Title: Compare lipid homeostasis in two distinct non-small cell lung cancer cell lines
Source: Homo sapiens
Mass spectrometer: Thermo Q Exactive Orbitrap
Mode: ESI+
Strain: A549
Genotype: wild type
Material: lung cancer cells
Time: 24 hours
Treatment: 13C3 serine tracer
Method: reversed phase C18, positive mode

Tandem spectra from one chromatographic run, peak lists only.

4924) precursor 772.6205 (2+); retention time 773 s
```text
* 631.564,1000
* 184.073,573
* 95.085,242
* 81.070,233
* 69.070,207
* 83.085,194
* 97.101,175
* 109.101,150
* 67.054,134
* 121.101,118
* 135.116,96
* 57.070,86
* 111.117,84
* 293.283,82
* 55.054,79
* 265.252,78
* 123.117,67
* 308.295,67
```

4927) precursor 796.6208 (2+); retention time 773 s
```text
* 184.073,1000
* 655.564,272
* 120.966,111
* 86.096,106
* 95.085,80
* 57.070,67
* 71.086,65
* 81.070,56
* 164.008,54
* 109.101,45
* 93.070,45
* 166.014,42
* 67.054,41
* 69.070,41
* 83.085,40
```

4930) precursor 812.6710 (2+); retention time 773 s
```text
* 184.073,1000
* 146.982,123
* 86.096,106
* 185.077,94
* 629.538,44
```

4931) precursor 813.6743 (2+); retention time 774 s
```text
* 184.073,1000
* 86.096,95
* 185.077,65
```

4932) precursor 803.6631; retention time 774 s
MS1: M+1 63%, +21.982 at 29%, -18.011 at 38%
```text
* 184.073,1000
* 86.096,84
```

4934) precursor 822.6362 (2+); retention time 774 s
```text
* 184.073,1000
* 86.096,79
* 681.577,45
* 125.000,43
```

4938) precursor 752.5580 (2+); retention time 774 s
```text
* 361.273,1000
* 392.291,506
* 81.070,486
* 95.085,481
* 294.315,435
* 91.054,393
* 119.085,393
* 203.179,387
* 67.054,378
* 79.054,360
* 93.070,338
* 105.070,337
* 121.101,313
* 107.085,283
* 97.065,269
* 69.070,257
* 135.117,207
* 133.101,199
```

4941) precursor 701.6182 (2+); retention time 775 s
```text
* 384.325,1000
* 401.352,489
* 105.070,216
* 131.085,137
* 355.299,134
* 117.069,122
* 665.594,78
* 145.101,78
* 367.297,61
* 122.097,46
```

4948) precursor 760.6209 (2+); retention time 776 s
```text
* 184.073,1000
* 86.096,78
```

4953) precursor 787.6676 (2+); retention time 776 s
```text
* 184.073,1000
* 86.096,75
```

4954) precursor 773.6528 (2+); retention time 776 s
```text
* 184.073,1000
* 632.569,366
* 95.085,82
* 83.085,80
* 86.096,78
* 81.070,74
* 69.070,71
* 109.101,64
* 97.101,60
* 67.054,53
* 631.561,47
```

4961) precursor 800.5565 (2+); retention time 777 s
```text
* 184.073,1000
* 120.966,93
* 185.077,93
* 164.008,86
* 86.096,78
* 757.516,65
* 659.532,53
* 264.268,51
* 489.236,44
* 125.000,42
```

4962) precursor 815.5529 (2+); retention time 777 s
```text
* 184.073,1000
* 185.077,125
* 86.096,77
```

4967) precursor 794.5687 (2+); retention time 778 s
```text
* 164.008,1000
* 120.966,986
* 653.547,555
* 606.552,512
* 184.073,431
* 631.567,395
* 95.085,374
* 71.085,240
* 81.070,225
* 83.085,187
* 97.101,181
* 67.054,180
* 57.070,175
* 121.101,171
* 109.101,160
* 69.070,137
* 86.096,113
* 85.101,96
```

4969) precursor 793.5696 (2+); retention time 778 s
```text
* 605.549,1000
* 95.085,314
* 57.070,253
* 83.085,243
* 69.070,217
* 71.086,208
* 81.070,201
* 97.101,187
* 109.101,180
* 67.054,122
* 85.101,111
* 123.117,109
* 135.117,103
* 121.101,95
* 111.117,79
* 184.073,78
* 355.294,69
* 265.252,64
```

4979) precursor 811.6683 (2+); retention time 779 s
```text
* 184.073,1000
* 146.982,167
* 86.096,141
* 628.531,59
* 125.000,42
```

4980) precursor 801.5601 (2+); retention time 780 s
```text
* 184.073,1000
* 86.096,80
* 185.077,65
* 120.966,41
```

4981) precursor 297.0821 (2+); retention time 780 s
```text
* 299.061,1000
* 283.030,199
* 281.050,105
```

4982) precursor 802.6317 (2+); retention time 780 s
```text
* 184.073,1000
* 266.275,105
* 86.096,72
* 185.077,72
* 125.000,44
```

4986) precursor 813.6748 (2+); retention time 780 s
```text
* 184.073,1000
* 86.096,85
* 185.077,49
```

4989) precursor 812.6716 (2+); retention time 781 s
```text
* 184.073,1000
* 86.096,108
* 146.981,78
* 207.998,69
* 185.076,55
```

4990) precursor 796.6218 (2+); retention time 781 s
```text
* 184.073,1000
* 369.336,231
* 655.564,199
* 95.085,98
* 86.096,91
* 57.070,86
* 120.966,79
* 81.070,78
* 71.085,75
* 67.054,73
* 109.101,69
* 85.101,59
* 91.054,56
* 119.085,53
* 166.014,46
* 69.070,44
* 125.000,42
* 93.070,42
```

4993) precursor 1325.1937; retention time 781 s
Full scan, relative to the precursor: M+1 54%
```text
* 674.592,1000
* 673.588,996
* 305.245,646
* 306.249,124
* 369.352,96
* 147.116,83
* 697.056,48
* 867.717,48
* 596.280,47
* 323.654,46
* 175.148,44
* 576.481,43
* 875.452,43
```

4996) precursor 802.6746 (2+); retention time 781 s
```text
* 184.073,1000
* 266.275,118
* 86.096,74
* 185.077,66
```

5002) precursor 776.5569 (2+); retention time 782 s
```text
* 184.073,1000
* 120.966,170
* 164.008,128
* 86.096,65
* 733.510,56
* 635.534,53
* 95.085,45
```

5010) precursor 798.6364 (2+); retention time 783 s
```text
* 184.073,1000
* 86.096,90
* 657.580,70
* 95.086,48
```

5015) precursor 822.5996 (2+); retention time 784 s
```text
* 184.073,1000
* 681.580,367
* 86.096,224
* 95.085,204
* 395.354,199
* 639.579,167
* 81.070,154
* 97.101,127
* 109.101,117
* 69.070,116
* 93.070,114
* 91.054,112
* 83.085,108
* 146.982,106
* 71.085,105
* 67.054,102
* 167.980,97
* 119.085,93
```

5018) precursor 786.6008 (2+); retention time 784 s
```text
* 184.073,1000
* 86.096,77
```

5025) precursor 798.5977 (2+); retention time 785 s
```text
* 184.073,1000
* 86.096,83
* 657.582,71
* 95.085,40
```

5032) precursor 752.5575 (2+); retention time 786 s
```text
* 120.966,1000
* 164.008,920
* 95.085,519
* 81.070,482
* 361.272,447
* 392.291,336
* 709.507,328
* 67.054,312
* 121.101,300
* 93.070,276
* 69.070,253
* 135.117,243
* 307.299,230
* 109.101,222
* 79.054,198
* 107.085,191
* 83.086,184
* 589.552,179
```

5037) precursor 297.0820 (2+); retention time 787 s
```text
* 299.061,1000
* 283.030,192
* 281.050,108
```

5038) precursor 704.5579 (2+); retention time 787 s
```text
* 313.273,1000
* 392.291,217
* 184.073,210
* 71.085,192
* 57.070,178
* 95.085,175
* 294.315,168
* 341.303,128
* 85.101,121
* 257.247,115
* 83.085,93
* 91.998,91
* 81.070,77
* 109.101,67
* 291.494,65
* 198.100,62
* 384.960,61
* 217.194,59
```

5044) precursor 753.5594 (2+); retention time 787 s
```text
* 120.966,1000
* 164.008,808
* 710.523,395
* 95.085,293
* 83.085,242
* 81.070,228
* 69.033,193
* 109.101,185
* 67.054,182
* 69.070,173
* 121.101,154
* 612.541,151
* 441.237,146
* 79.054,145
* 91.998,137
* 93.070,134
* 55.054,122
* 97.101,118
```

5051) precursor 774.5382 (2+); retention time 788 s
```text
* 184.073,1000
* 774.535,975
* 167.980,865
* 124.937,326
* 185.990,275
* 226.021,135
* 731.492,126
* 631.557,124
* 142.947,102
* 91.998,86
* 185.077,78
* 86.096,67
* 633.572,61
* 95.085,56
* 355.312,54
* 74.096,53
* 85.101,53
* 384.202,51
```

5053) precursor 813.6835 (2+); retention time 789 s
```text
* 184.073,1000
* 86.096,64
```

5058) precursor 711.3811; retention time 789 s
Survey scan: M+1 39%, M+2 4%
```text
* 57.070,1000
* 436.778,737
* 81.070,691
* 401.855,681
* 573.544,654
* 71.085,648
* 97.136,625
* 85.101,604
* 287.890,559
* 67.054,506
```

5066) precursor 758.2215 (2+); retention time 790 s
```text
* 299.061,1000
* 359.027,548
* 167.055,467
* 91.057,413
* 184.073,331
* 73.047,301
* 239.094,292
* 225.043,282
* 149.044,189
* 344.976,182
* 415.038,177
* 355.070,142
* 285.009,108
* 281.049,103
* 429.088,76
* 221.084,73
* 57.070,64
* 624.351,47
```

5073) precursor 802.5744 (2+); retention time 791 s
```text
* 184.073,1000
* 86.096,78
* 120.966,41
```

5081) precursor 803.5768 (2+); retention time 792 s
```text
* 184.073,1000
* 185.076,117
* 86.096,71
* 164.008,70
* 120.966,64
```

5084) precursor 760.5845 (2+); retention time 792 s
```text
* 184.073,1000
* 299.061,105
* 86.096,77
* 91.057,71
* 167.055,66
* 301.059,59
* 300.062,50
* 619.565,48
```

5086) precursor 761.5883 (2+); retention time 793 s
```text
* 184.073,1000
* 185.076,120
* 299.061,91
* 86.096,86
* 620.568,68
* 300.061,63
* 167.055,58
* 91.057,48
```

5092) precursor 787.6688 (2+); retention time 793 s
```text
* 184.073,1000
* 86.096,75
* 266.275,61
* 267.278,43
```

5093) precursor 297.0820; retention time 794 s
```text
* 283.030,1000
* 281.050,521
* 266.998,187
* 225.042,138
* 91.057,136
* 73.047,136
* 265.018,70
```

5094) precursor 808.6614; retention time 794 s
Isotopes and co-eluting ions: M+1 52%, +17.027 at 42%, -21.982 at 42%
```text
* 262.252,1000
* 808.654,571
* 184.073,171
* 250.253,157
* 264.268,90
* 628.597,86
* 280.263,83
* 146.981,60
* 95.086,55
* 91.997,45
* 83.085,41
```

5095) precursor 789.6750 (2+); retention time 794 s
```text
* 184.073,1000
* 86.096,82
* 185.077,74
```

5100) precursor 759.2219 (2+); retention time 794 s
```text
* 299.061,1000
* 184.073,690
* 167.055,470
* 359.028,468
* 91.057,452
* 300.062,425
* 360.028,300
* 73.047,288
* 239.094,265
* 149.045,226
* 344.976,175
* 225.044,149
* 415.035,137
* 285.009,135
* 416.039,122
* 91.998,103
* 168.056,101
* 240.096,97
```

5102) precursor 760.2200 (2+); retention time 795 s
```text
* 184.073,1000
* 299.061,94
* 86.096,90
* 91.057,70
* 167.056,60
* 301.059,50
* 239.095,50
* 359.028,48
* 361.026,44
```

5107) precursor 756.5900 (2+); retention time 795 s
```text
* 367.320,1000
* 57.070,571
* 71.085,506
* 81.070,478
* 69.070,371
* 104.992,356
* 95.085,337
* 83.086,335
* 85.101,322
* 339.290,304
* 57.034,291
* 390.275,258
* 67.054,224
* 97.101,221
* 292.298,200
* 615.568,190
* 121.101,186
* 109.101,177
```

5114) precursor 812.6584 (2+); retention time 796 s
```text
* 629.593,1000
* 184.073,616
* 146.981,483
* 753.586,459
* 86.096,446
* 266.275,408
* 628.589,179
* 207.998,170
* 120.966,84
* 91.998,84
* 812.656,84
* 629.496,75
* 284.285,60
* 215.355,55
* 379.533,53
* 629.696,52
* 605.548,52
* 265.272,47
```

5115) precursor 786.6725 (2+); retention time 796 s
```text
* 184.073,1000
* 266.275,882
* 284.286,110
* 645.581,84
* 265.272,77
* 253.272,74
* 86.096,66
* 264.269,44
```

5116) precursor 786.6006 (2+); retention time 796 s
```text
* 184.073,1000
* 266.275,927
* 645.585,101
* 253.272,92
* 265.272,90
* 284.283,89
* 86.096,86
* 606.607,46
```

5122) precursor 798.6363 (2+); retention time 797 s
```text
* 184.073,1000
* 657.580,540
* 57.070,150
* 95.085,147
* 71.086,142
* 81.070,119
* 67.054,118
* 93.070,106
* 109.101,84
* 86.096,83
* 85.101,77
* 83.085,72
* 107.085,57
* 121.101,55
* 97.101,54
* 79.054,48
* 123.116,45
* 146.982,45
```

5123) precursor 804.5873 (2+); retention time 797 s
```text
* 184.073,1000
* 385.273,485
* 164.008,175
* 81.070,158
* 120.966,154
* 185.076,152
* 420.322,133
* 93.070,130
* 95.085,130
* 79.054,129
* 67.054,113
* 322.346,103
* 91.054,102
* 57.070,96
* 105.070,91
* 107.085,88
* 335.331,76
* 71.085,72
```

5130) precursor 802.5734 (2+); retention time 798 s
```text
* 184.073,1000
* 86.096,85
* 120.966,66
* 185.076,41
```

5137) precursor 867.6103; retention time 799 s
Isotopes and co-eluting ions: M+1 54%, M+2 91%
```text
* 184.073,1000
* 626.584,470
* 750.571,339
* 86.096,278
* 146.982,188
* 809.648,118
* 185.077,118
* 699.428,61
* 124.071,53
* 317.945,48
* 149.080,48
* 214.761,45
* 92.989,45
```

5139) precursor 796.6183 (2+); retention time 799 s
```text
* 146.982,1000
* 86.096,760
* 737.543,600
* 71.085,548
* 57.070,514
* 85.101,483
* 591.571,354
* 184.073,313
* 613.552,237
* 57.034,216
* 266.275,178
* 264.268,132
* 267.278,108
* 109.101,98
* 268.281,90
* 97.101,78
* 95.086,76
* 696.452,64
```

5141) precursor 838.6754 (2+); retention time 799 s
```text
* 655.609,1000
* 146.982,374
* 86.096,356
* 779.599,329
* 184.073,230
* 654.604,185
* 838.665,85
* 655.499,50
* 87.100,45
* 778.595,45
```

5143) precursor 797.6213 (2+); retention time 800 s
```text
* 146.982,1000
* 71.085,732
* 57.070,678
* 86.096,571
* 738.543,474
* 184.073,339
* 85.101,304
* 592.572,279
* 57.034,202
* 91.998,201
* 215.009,128
* 502.155,117
* 251.037,111
* 69.070,110
* 137.203,103
* 114.512,96
```

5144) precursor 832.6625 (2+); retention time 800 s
```text
* 832.662,1000
* 184.073,229
* 698.508,58
* 83.664,57
* 579.732,52
* 396.417,51
* 121.144,45
* 633.119,43
* 82.276,42
* 95.418,40
* 91.616,40
* 77.510,39
```

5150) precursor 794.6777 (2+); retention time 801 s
```text
* 266.275,1000
* 606.552,174
* 253.271,117
* 284.285,100
* 184.073,93
* 265.271,91
* 264.268,80
* 95.085,78
* 146.981,77
* 81.070,61
* 57.070,60
* 83.085,60
* 69.070,54
* 97.101,51
* 86.096,42
* 121.101,42
```

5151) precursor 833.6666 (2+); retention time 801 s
```text
* 833.666,1000
* 184.073,258
* 738.530,102
* 692.073,99
* 559.503,92
* 86.096,79
* 184.059,78
* 147.923,78
* 603.123,77
* 338.544,70
* 411.383,70
* 290.709,69
* 73.363,67
* 81.949,67
* 121.216,66
* 139.089,66
* 77.497,64
```

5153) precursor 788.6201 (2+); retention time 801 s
```text
* 184.073,1000
* 185.076,95
* 86.096,74
```

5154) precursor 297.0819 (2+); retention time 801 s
```text
* 299.061,1000
* 283.030,204
* 281.050,103
```

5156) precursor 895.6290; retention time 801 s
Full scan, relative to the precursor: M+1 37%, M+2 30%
```text
* 654.603,1000
* 86.096,689
* 778.599,678
* 146.982,510
* 652.600,507
* 776.592,449
* 837.664,256
* 835.665,178
* 653.600,138
* 355.338,108
* 369.415,102
* 477.918,98
* 319.330,95
* 101.056,81
* 92.985,80
* 77.984,75
* 122.933,71
```

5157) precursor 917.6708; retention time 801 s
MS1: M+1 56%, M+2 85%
```text
* 652.599,1000
* 776.589,777
* 184.073,674
* 146.982,340
* 86.096,329
* 835.664,255
* 185.077,105
* 903.766,67
* 625.010,61
* 293.150,52
* 122.929,51
```

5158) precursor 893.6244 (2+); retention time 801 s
```text
* 652.599,1000
* 776.591,557
* 146.981,369
* 86.096,323
* 752.577,189
* 628.590,165
* 835.657,156
* 184.073,97
* 423.267,53
* 86.101,53
* 133.595,50
* 203.715,50
* 101.696,46
* 68.255,43
* 80.879,43
* 106.030,43
* 103.571,42
```

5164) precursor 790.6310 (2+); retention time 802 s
```text
* 184.073,1000
* 185.077,105
* 86.096,77
```

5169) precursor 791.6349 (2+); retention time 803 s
```text
* 184.073,1000
* 185.077,178
* 86.096,73
* 186.078,45
* 124.999,41
```

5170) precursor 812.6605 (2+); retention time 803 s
```text
* 266.275,1000
* 146.981,819
* 184.073,613
* 629.600,515
* 86.096,464
* 753.588,210
* 207.998,145
* 607.563,126
* 284.285,118
* 628.589,104
* 253.271,103
* 265.271,85
* 95.086,71
* 57.070,68
* 97.101,57
* 71.085,54
* 120.965,47
* 85.101,44
```

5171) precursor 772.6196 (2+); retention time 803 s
```text
* 184.073,1000
* 86.096,71
```

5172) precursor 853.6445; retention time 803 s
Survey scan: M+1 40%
```text
* 162.956,1000
* 86.096,632
* 184.073,341
* 425.481,327
* 511.218,298
* 425.912,290
* 651.218,289
* 241.932,261
* 67.956,248
* 124.894,245
```

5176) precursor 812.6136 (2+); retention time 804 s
```text
* 146.982,1000
* 266.275,850
* 184.073,778
* 86.096,460
* 629.587,449
* 207.998,196
* 95.085,157
* 753.575,154
* 253.271,135
* 607.564,129
* 284.286,121
* 628.589,113
* 265.271,108
* 57.070,104
* 71.085,100
* 81.070,68
* 85.101,67
* 83.086,62
```

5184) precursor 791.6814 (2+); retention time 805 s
```text
* 184.073,1000
* 185.076,147
* 86.096,80
```

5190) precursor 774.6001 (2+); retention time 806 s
```text
* 184.073,1000
* 633.582,106
* 86.096,64
```
